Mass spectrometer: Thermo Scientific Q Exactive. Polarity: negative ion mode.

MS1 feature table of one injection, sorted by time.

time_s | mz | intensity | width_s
173 | 193.123 | 1.1e5 | 4
173 | 108.021 | 1.1e5 | 5
174 | 149.009 | 6.9e5 | 5
174 | 490.263 | 5.1e5 | 7
174 | 924.506 | 4.5e5 | 5
174 | 167.037 | 3.6e5 | 4
174 | 178.844 | 2.3e5 | 4
174 | 436.140 | 2.0e5 | 3
174 | 173.118 | 1.6e5 | 5
174 | 253.217 | 1.2e5 | 3
174 | 307.264 | 1.1e5 | 3
174 | 96.977 | 1.1e5 | 6
174 | 100.004 | 4.9e5 | 6
174 | 513.920 | 3.9e5 | 3
174 | 180.842 | 2.6e5 | 2
174 | 185.118 | 2.4e5 | 6
174 | 343.131 | 1.6e5 | 4
174 | 512.640 | 1.5e5 | 4
174 | 353.233 | 1.5e5 | 9
174 | 149.060 | 1.4e5 | 6
174 | 460.240 | 1.3e5 | 3
174 | 221.104 | 1.3e5 | 6
174 | 330.252 | 1.2e5 | 3
174 | 243.123 | 1.2e5 | 11
174 | 139.076 | 1.1e5 | 5
174 | 373.045 | 9.2e5 | 6
174 | 271.625 | 8.5e5 | 6
174 | 270.617 | 7.3e5 | 6
174 | 513.912 | 7.1e5 | 4
174 | 166.040 | 5.9e5 | 4
174 | 186.103 | 4.6e5 | 9
174 | 514.647 | 4.2e5 | 3
174 | 704.295 | 4.0e5 | 4
174 | 313.238 | 3.7e5 | 5
174 | 681.376 | 3.4e5 | 5
174 | 226.061 | 3.0e5 | 3
174 | 333.206 | 2.8e5 | 5
174 | 317.175 | 1.9e5 | 5
174 | 169.087 | 1.7e5 | 11
174 | 445.317 | 1.4e5 | 3
174 | 511.898 | 1.3e5 | 3
174 | 301.005 | 1.3e5 | 10
174 | 217.011 | 1.3e5 | 5
174 | 171.066 | 1.2e5 | 13
174 | 365.342 | 1.2e5 | 3
174 | 695.465 | 1.2e5 | 2
174 | 719.464 | 1.2e5 | 4
174 | 286.202 | 1.2e5 | 5
174 | 269.139 | 1.1e5 | 9
174 | 263.129 | 1.1e5 | 4
174 | 923.503 | 9.2e5 | 5
174 | 514.655 | 6.8e5 | 3
174 | 574.268 | 4.2e5 | 3
174 | 340.184 | 3.1e5 | 5
174 | 431.337 | 2.9e5 | 5
174 | 834.528 | 2.5e5 | 3
174 | 185.081 | 2.1e5 | 10
174 | 462.195 | 1.9e5 | 3
174 | 99.045 | 1.8e5 | 9
174 | 434.200 | 1.7e5 | 5
174 | 113.061 | 1.6e5 | 9
174 | 448.240 | 1.3e5 | 4
174 | 169.050 | 1.2e5 | 5
174 | 807.500 | 1.2e5 | 4
175 | 513.900 | 4.9e5 | 3
175 | 405.286 | 3.8e5 | 4
175 | 473.247 | 2.4e5 | 2
175 | 199.097 | 1.8e5 | 6
175 | 347.207 | 1.7e5 | 6
175 | 241.108 | 1.7e5 | 12
175 | 352.212 | 1.3e5 | 6
175 | 512.631 | 1.2e5 | 3
175 | 297.170 | 2.5e5 | 10
175 | 810.529 | 2.3e5 | 4
175 | 157.050 | 1.9e5 | 9
175 | 213.113 | 1.9e5 | 4
175 | 203.092 | 1.4e5 | 6
175 | 112.985 | 1.2e5 | 3
175 | 224.027 | 3.9e5 | 4
175 | 135.045 | 3.6e5 | 8
175 | 209.045 | 2.9e5 | 4
175 | 211.097 | 2.2e5 | 5
175 | 281.139 | 1.5e5 | 5
175 | 187.097 | 1.3e5 | 15
175 | 835.530 | 1.3e5 | 3
175 | 239.092 | 1.2e5 | 5
175 | 514.918 | 1.2e5 | 5
175 | 483.232 | 1.1e5 | 2
176 | 241.039 | 8.6e5 | 4
176 | 857.517 | 7.9e5 | 3
176 | 260.104 | 6.2e5 | 4
176 | 171.102 | 5.9e5 | 7
176 | 514.660 | 4.8e5 | 1
176 | 479.373 | 3.6e5 | 3
176 | 883.532 | 3.2e5 | 3
176 | 436.216 | 3.1e5 | 6
176 | 806.496 | 2.7e5 | 3
176 | 272.127 | 2.6e5 | 5
176 | 155.071 | 1.5e5 | 12
176 | 243.171 | 1.4e5 | 4
176 | 183.102 | 1.4e5 | 9
176 | 127.076 | 1.4e5 | 7
176 | 338.012 | 1.1e5 | 7
176 | 762.507 | 5.0e5 | 3
176 | 467.314 | 4.2e5 | 3
176 | 738.506 | 2.3e5 | 4
176 | 409.272 | 2.2e5 | 4
176 | 206.082 | 2.1e5 | 4
176 | 421.155 | 1.9e5 | 3
176 | 881.516 | 1.6e5 | 3
176 | 504.242 | 1.6e5 | 6
176 | 766.537 | 1.5e5 | 2
176 | 301.060 | 1.5e5 | 4
176 | 311.222 | 1.4e5 | 6
176 | 401.217 | 1.3e5 | 4
176 | 277.015 | 2.6e5 | 3
176 | 215.092 | 1.7e5 | 7
176 | 365.014 | 1.5e5 | 2
176 | 279.012 | 1.4e5 | 2
176 | 140.035 | 1.2e5 | 4
176 | 381.241 | 1.2e5 | 2
176 | 345.165 | 1.1e5 | 4
177 | 408.185 | 3.7e5 | 4
177 | 449.173 | 2.7e5 | 4
177 | 427.031 | 1.5e5 | 2
177 | 299.026 | 8.7e5 | 5
177 | 101.061 | 5.5e5 | 61
177 | 412.216 | 4.9e5 | 4
177 | 146.024 | 4.1e5 | 5
177 | 337.215 | 2.3e5 | 3
177 | 300.025 | 1.6e5 | 5
177 | 97.066 | 1.2e5 | 10
177 | 461.181 | 1.2e5 | 4
177 | 469.310 | 1.1e5 | 2
177 | 353.013 | 5.2e5 | 3
177 | 355.010 | 2.3e5 | 3
177 | 345.087 | 2.2e5 | 14
177 | 157.087 | 1.8e5 | 18
177 | 514.646 | 1.6e5 | 2
177 | 333.192 | 1.3e5 | 6
177 | 229.144 | 1.2e5 | 7
178 | 459.273 | 1.2e5 | 1
178 | 511.703 | 1.2e5 | 1
178 | 514.669 | 1.2e5 | 2
178 | 331.142 | 3.6e5 | 3
178 | 526.293 | 2.9e5 | 5
178 | 367.212 | 2.4e5 | 6
178 | 299.186 | 2.4e5 | 6
178 | 888.573 | 2.0e5 | 10
178 | 384.185 | 2.0e5 | 4
178 | 341.197 | 1.4e5 | 6
178 | 400.180 | 1.3e5 | 2
178 | 283.191 | 1.3e5 | 4
178 | 403.233 | 1.3e5 | 7
178 | 476.278 | 7.9e5 | 5
178 | 285.207 | 6.5e5 | 4
178 | 595.288 | 5.4e5 | 5
178 | 661.275 | 5.2e5 | 5
178 | 451.213 | 4.8e5 | 6
178 | 643.288 | 4.2e5 | 5
178 | 317.161 | 3.3e5 | 7
178 | 361.181 | 2.4e5 | 6
178 | 463.290 | 2.2e5 | 5
178 | 697.356 | 1.9e5 | 3
178 | 933.532 | 1.7e5 | 6
178 | 663.290 | 1.6e5 | 4
178 | 457.235 | 1.6e5 | 7
178 | 295.155 | 1.5e5 | 9
178 | 319.026 | 1.4e5 | 9
178 | 278.153 | 1.3e5 | 3
178 | 557.354 | 1.3e5 | 4
178 | 576.286 | 1.3e5 | 5
178 | 391.197 | 1.2e5 | 4
178 | 313.165 | 1.1e5 | 5
178 | 606.377 | 1.1e5 | 5
178 | 315.145 | 1.1e5 | 12
178 | 422.162 | 5.8e5 | 5
178 | 603.307 | 5.6e5 | 5
178 | 568.267 | 5.2e5 | 5
178 | 305.160 | 5.0e5 | 5
178 | 257.176 | 4.1e5 | 5
178 | 571.288 | 2.6e5 | 5
178 | 540.330 | 2.3e5 | 5
178 | 504.309 | 2.2e5 | 5
178 | 552.330 | 2.0e5 | 5
178 | 428.211 | 1.8e5 | 5
178 | 454.284 | 1.8e5 | 5
178 | 231.123 | 1.7e5 | 4
178 | 231.077 | 1.6e5 | 5
178 | 506.324 | 1.5e5 | 4
178 | 485.091 | 1.3e5 | 3
178 | 931.518 | 1.3e5 | 5
178 | 633.304 | 1.3e5 | 6
178 | 201.077 | 1.2e5 | 14
178 | 680.414 | 1.2e5 | 5
178 | 628.325 | 1.2e5 | 5
178 | 621.340 | 1.1e5 | 5
178 | 440.162 | 1.1e5 | 3
179 | 427.169 | 7.6e5 | 5
179 | 87.045 | 4.2e5 | 67
179 | 181.077 | 3.2e5 | 6
179 | 498.263 | 2.6e5 | 7
179 | 409.235 | 2.1e5 | 6
179 | 437.267 | 1.6e5 | 7
179 | 331.176 | 1.6e5 | 5
179 | 369.228 | 1.5e5 | 5
179 | 618.341 | 1.5e5 | 4
179 | 401.231 | 1.3e5 | 4
179 | 482.257 | 1.2e5 | 3
179 | 425.275 | 1.1e5 | 2
179 | 319.176 | 2.0e5 | 6
179 | 598.372 | 1.6e5 | 4
179 | 243.179 | 1.5e5 | 4
179 | 99.008 | 1.4e5 | 4
179 | 474.147 | 1.4e5 | 4
179 | 315.181 | 1.3e5 | 5
179 | 383.207 | 1.2e5 | 4
179 | 556.352 | 8.3e5 | 5
179 | 508.341 | 6.9e5 | 6
179 | 462.286 | 6.8e5 | 5
179 | 568.361 | 6.2e5 | 6
179 | 478.294 | 6.1e5 | 5
179 | 604.322 | 4.9e5 | 6
179 | 604.298 | 4.8e5 | 5
179 | 178.051 | 4.4e5 | 8
179 | 528.309 | 3.8e5 | 5
179 | 167.061 | 3.6e5 | 6
179 | 632.300 | 3.6e5 | 6
179 | 544.268 | 3.3e5 | 5
179 | 544.317 | 2.9e5 | 5
179 | 174.056 | 2.1e5 | 9
179 | 273.170 | 2.0e5 | 5
179 | 596.392 | 1.9e5 | 5
179 | 645.303 | 1.8e5 | 5
179 | 405.904 | 1.8e5 | 12
179 | 426.196 | 1.7e5 | 6
179 | 581.926 | 1.5e5 | 5
179 | 570.340 | 1.4e5 | 5
179 | 458.348 | 1.4e5 | 4
180 | 584.356 | 8.3e5 | 7
180 | 620.334 | 2.8e5 | 5
180 | 929.528 | 2.8e5 | 6
180 | 585.385 | 2.1e5 | 5
180 | 597.304 | 2.1e5 | 5
180 | 245.139 | 1.2e5 | 6
180 | 572.348 | 1.2e5 | 6
180 | 546.314 | 1.2e5 | 5
180 | 143.071 | 1.6e5 | 23
180 | 433.235 | 2.5e5 | 7
180 | 303.145 | 2.3e5 | 10
180 | 496.267 | 2.0e5 | 5
180 | 285.126 | 1.9e5 | 6
180 | 406.424 | 1.8e5 | 9
180 | 99.009 | 1.6e5 | 11
180 | 307.112 | 1.6e5 | 5
180 | 117.055 | 1.2e5 | 10
180 | 241.030 | 1.2e5 | 7
181 | 172.098 | 8.4e5 | 8
181 | 901.498 | 1.9e5 | 5
181 | 225.071 | 1.8e5 | 10
181 | 435.251 | 1.5e5 | 6
181 | 838.559 | 1.9e5 | 34
181 | 309.101 | 1.1e5 | 12
181 | 258.055 | 6.9e5 | 11
181 | 294.032 | 3.1e5 | 11
181 | 225.007 | 2.9e5 | 11
181 | 819.528 | 1.7e5 | 21
182 | 841.534 | 3.1e5 | 23
182 | 167.020 | 1.6e5 | 10
182 | 242.103 | 1.5e5 | 11
182 | 814.516 | 1.4e5 | 15
182 | 864.530 | 1.3e5 | 15
182 | 208.065 | 1.3e5 | 11
182 | 204.066 | 5.7e5 | 12
182 | 515.102 | 2.2e5 | 7
182 | 255.141 | 1.8e5 | 7
182 | 103.040 | 2.8e5 | 12
182 | 158.082 | 2.7e5 | 8
182 | 260.044 | 2.5e5 | 11
182 | 127.040 | 1.5e5 | 15
183 | 518.101 | 1.6e5 | 7
183 | 278.994 | 1.2e5 | 10
183 | 98.024 | 4.0e5 | 24
183 | 818.530 | 3.9e5 | 23
183 | 224.165 | 2.6e5 | 10
183 | 398.104 | 2.1e5 | 13
183 | 286.050 | 1.5e5 | 11
183 | 159.066 | 1.4e5 | 11
183 | 227.067 | 1.4e5 | 13
183 | 147.066 | 3.6e5 | 16
183 | 166.018 | 1.3e5 | 12
183 | 296.029 | 1.3e5 | 10
183 | 123.902 | 1.3e5 | 13
183 | 105.989 | 2.7e5 | 11
184 | 130.087 | 4.0e5 | 37
184 | 842.531 | 2.1e5 | 8
185 | 840.531 | 5.4e5 | 23
185 | 115.040 | 3.6e5 | 57
185 | 180.077 | 2.5e5 | 11
185 | 309.043 | 2.2e5 | 11
186 | 75.008 | 5.8e5 | 40
186 | 96.970 | 5.6e5 | 20
186 | 261.055 | 3.8e5 | 14
186 | 273.066 | 3.3e5 | 11
186 | 115.003 | 1.2e5 | 25
187 | 792.531 | 4.4e5 | 24
187 | 341.032 | 1.8e5 | 10
187 | 272.034 | 1.8e5 | 13
187 | 116.972 | 1.7e5 | 15
187 | 130.957 | 1.5e5 | 18
187 | 305.056 | 3.1e5 | 10
187 | 98.967 | 2.4e5 | 18
187 | 406.435 | 1.6e5 | 4
187 | 210.931 | 1.5e5 | 9
187 | 173.004 | 7.2e5 | 19
187 | 134.047 | 6.0e5 | 44
187 | 250.019 | 1.7e5 | 23
188 | 94.925 | 7.1e5 | 11
188 | 136.891 | 5.9e5 | 19
188 | 208.934 | 4.0e5 | 9
188 | 116.071 | 1.9e5 | 35
188 | 276.978 | 3.8e5 | 9
188 | 135.894 | 2.3e5 | 16
188 | 278.975 | 1.7e5 | 9
189 | 175.001 | 2.6e5 | 20
189 | 265.037 | 1.8e5 | 10
190 | 221.030 | 1.1e5 | 39
190 | 250.981 | 3.6e5 | 21
190 | 371.104 | 1.8e5 | 25
190 | 256.039 | 1.3e5 | 10
190 | 293.028 | 1.9e5 | 9
190 | 300.067 | 1.5e5 | 28
191 | 110.975 | 2.0e5 | 30
191 | 252.978 | 1.4e5 | 21
194 | 893.609 | 1.2e5 | 30
195 | 816.574 | 8.6e5 | 34
195 | 843.552 | 1.3e5 | 24
196 | 182.046 | 1.5e5 | 31
196 | 868.562 | 1.2e5 | 33
197 | 121.014 | 1.3e5 | 36
197 | 842.547 | 2.3e5 | 35
197 | 578.345 | 1.6e5 | 7
198 | 406.428 | 2.0e5 | 4
199 | 405.904 | 2.1e5 | 9
199 | 120.020 | 1.3e5 | 45
199 | 406.421 | 1.2e5 | 3
199 | 405.911 | 1.7e5 | 5
199 | 169.017 | 1.5e5 | 38
200 | 108.996 | 4.4e5 | 32
200 | 156.990 | 1.2e5 | 47
201 | 112.985 | 1.3e5 | 82
204 | 405.899 | 1.1e5 | 3
205 | 218.103 | 2.0e5 | 21
206 | 844.605 | 1.2e5 | 29
206 | 405.905 | 1.1e5 | 1
209 | 192.066 | 1.7e5 | 9
210 | 868.605 | 6.6e5 | 29
210 | 844.561 | 3.0e5 | 34
210 | 892.605 | 2.0e5 | 30
210 | 178.051 | 1.4e5 | 6
211 | 172.098 | 1.8e5 | 6
211 | 150.056 | 1.3e5 | 22
211 | 500.277 | 1.1e5 | 5
211 | 452.277 | 1.2e5 | 5
211 | 378.131 | 2.2e5 | 8
211 | 480.309 | 2.2e5 | 6
212 | 582.377 | 3.7e5 | 24
212 | 406.423 | 2.7e5 | 3
212 | 405.898 | 2.1e5 | 6
212 | 96.922 | 1.3e5 | 12
212 | 241.073 | 3.4e5 | 6
212 | 405.904 | 3.1e5 | 3
212 | 406.437 | 1.5e5 | 3
213 | 406.430 | 3.0e5 | 4
213 | 405.911 | 2.4e5 | 4
214 | 366.161 | 2.6e5 | 8
214 | 602.345 | 1.8e5 | 9
214 | 312.908 | 1.8e5 | 10
215 | 208.934 | 7.4e5 | 8
215 | 96.009 | 1.3e5 | 65
216 | 250.981 | 5.6e5 | 9
216 | 330.918 | 2.2e5 | 17
216 | 96.977 | 1.2e5 | 17
216 | 210.931 | 2.8e5 | 8
216 | 252.978 | 2.1e5 | 9
216 | 76.970 | 4.8e5 | 39
216 | 172.957 | 3.2e5 | 14
216 | 119.947 | 2.2e5 | 14
217 | 196.994 | 2.3e5 | 12
217 | 293.028 | 1.8e5 | 7
217 | 154.947 | 1.7e5 | 15
217 | 95.980 | 1.7e5 | 18
220 | 146.966 | 1.2e5 | 13
222 | 153.981 | 2.7e5 | 57
223 | 292.622 | 1.2e5 | 17
224 | 135.971 | 3.2e5 | 71
225 | 286.622 | 1.2e5 | 12
226 | 136.877 | 1.5e5 | 41
229 | 138.875 | 1.6e5 | 43
229 | 221.104 | 1.3e5 | 46
